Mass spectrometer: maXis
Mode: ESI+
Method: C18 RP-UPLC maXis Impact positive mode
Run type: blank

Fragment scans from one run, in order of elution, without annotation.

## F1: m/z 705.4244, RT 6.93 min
705.422/1.000
365.135/0.323
407.056/0.182
366.142/0.116
337.105/0.043
409.054/0.040
407.210/0.038

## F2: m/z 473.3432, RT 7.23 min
473.344/1.000
472.306/0.071
473.227/0.046
473.270/0.041

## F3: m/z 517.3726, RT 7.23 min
517.370/1.000
399.067/0.048

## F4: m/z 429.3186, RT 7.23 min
429.318/1.000
215.017/0.082
407.057/0.054
179.002/0.054
149.058/0.048

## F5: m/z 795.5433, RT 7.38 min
795.542/1.000
795.439/0.046

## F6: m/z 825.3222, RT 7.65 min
511.210/1.000
512.212/0.326
337.104/0.136
513.216/0.062
338.108/0.027

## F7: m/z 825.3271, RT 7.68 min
511.210/1.000
512.212/0.308
337.104/0.156
513.213/0.075

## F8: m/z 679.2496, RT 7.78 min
365.136/1.000
337.106/0.504
366.141/0.251
338.111/0.087
677.480/0.079
677.421/0.033

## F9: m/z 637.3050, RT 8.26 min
581.244/1.000
582.246/0.338
393.087/0.295
637.308/0.265
525.181/0.263
337.024/0.206
526.188/0.099
147.117/0.069
583.253/0.052
394.090/0.044
469.116/0.042
581.136/0.038
239.045/0.037
337.113/0.034

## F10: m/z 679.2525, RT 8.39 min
365.136/1.000
337.106/0.479
366.141/0.251
338.107/0.120
339.110/0.023

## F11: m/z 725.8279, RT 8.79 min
725.831/1.000
438.289/0.054

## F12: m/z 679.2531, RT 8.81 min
365.135/1.000
337.105/0.489
366.138/0.208
338.105/0.109
367.147/0.051
365.077/0.049
677.414/0.043

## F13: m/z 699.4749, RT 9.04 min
384.327/1.000
401.354/0.642
665.599/0.393
699.478/0.324
385.331/0.205
666.598/0.114
355.304/0.095
402.349/0.093
337.107/0.059
117.089/0.054
105.072/0.047
367.296/0.034
385.282/0.033
145.100/0.033

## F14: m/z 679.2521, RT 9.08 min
365.136/1.000
337.104/0.546
645.631/0.399
381.385/0.347
366.139/0.231
646.637/0.107
382.385/0.068
364.356/0.065
338.109/0.059
677.413/0.041
367.142/0.039
100.112/0.027
366.087/0.024
339.112/0.023

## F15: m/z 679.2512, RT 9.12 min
365.136/1.000
337.105/0.524
381.385/0.300
366.142/0.242
645.629/0.235
338.107/0.111
646.628/0.106
364.357/0.075
677.406/0.040
382.382/0.036
663.639/0.032

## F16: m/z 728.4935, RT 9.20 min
725.831/1.000
725.493/0.807
726.164/0.665
728.498/0.472
726.496/0.305
726.837/0.119
337.105/0.039
117.091/0.037
725.619/0.033
725.727/0.027
622.440/0.023

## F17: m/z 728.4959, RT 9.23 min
725.831/1.000
725.496/0.744
726.165/0.617
728.499/0.429
726.497/0.310
726.832/0.106
337.105/0.106
505.332/0.042
725.674/0.025
726.331/0.023
679.455/0.022
726.377/0.022

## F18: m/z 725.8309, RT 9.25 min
725.832/1.000
337.105/0.076
409.268/0.072
117.092/0.065
115.077/0.057
99.081/0.045
389.255/0.043
175.130/0.042
157.102/0.037
467.310/0.034
496.340/0.033
621.428/0.031
186.123/0.031
232.116/0.029

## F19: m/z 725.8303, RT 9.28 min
725.831/1.000
117.090/0.067
337.104/0.055
447.292/0.052
496.328/0.046
438.288/0.043
175.128/0.042
157.105/0.041
679.464/0.037
409.270/0.033
525.344/0.029

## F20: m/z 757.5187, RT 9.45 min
757.517/1.000
117.090/0.055

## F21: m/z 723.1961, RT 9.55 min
117.092/1.000
175.132/0.792
115.073/0.721
87.045/0.574
496.338/0.427
117.078/0.411
233.172/0.406

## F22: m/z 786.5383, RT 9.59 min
786.542/1.000
337.107/0.049

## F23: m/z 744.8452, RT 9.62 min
744.843/1.000
505.334/0.067
679.470/0.056

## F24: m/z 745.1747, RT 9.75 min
745.176/1.000
117.093/0.089
409.767/0.044
337.107/0.041
87.047/0.039
496.322/0.037
447.285/0.036
438.294/0.035
157.121/0.033
707.451/0.032
554.367/0.031
679.456/0.030
525.838/0.027
467.309/0.026

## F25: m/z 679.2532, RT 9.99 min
365.136/1.000
337.104/0.428
366.140/0.211
677.408/0.146
338.105/0.123
367.144/0.059

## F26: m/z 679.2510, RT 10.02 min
365.135/1.000
337.104/0.542
366.138/0.264
677.423/0.098
338.107/0.049

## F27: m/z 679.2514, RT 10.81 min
365.136/1.000
337.102/0.500
366.138/0.278
338.106/0.186
677.412/0.092
367.142/0.056
288.875/0.044
270.875/0.043
290.876/0.038

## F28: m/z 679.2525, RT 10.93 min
365.135/1.000
337.106/0.456
366.137/0.174
677.397/0.079
288.877/0.054
338.108/0.047
272.865/0.044
270.867/0.042
290.873/0.035

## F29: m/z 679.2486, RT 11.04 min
365.134/1.000
337.103/0.520
366.138/0.193
677.410/0.180
338.111/0.121
288.876/0.080
337.049/0.062
272.867/0.060
270.872/0.045

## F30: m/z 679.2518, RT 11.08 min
365.137/1.000
337.104/0.488
366.141/0.241
677.409/0.121
338.106/0.080
270.879/0.054
288.881/0.051
290.869/0.037
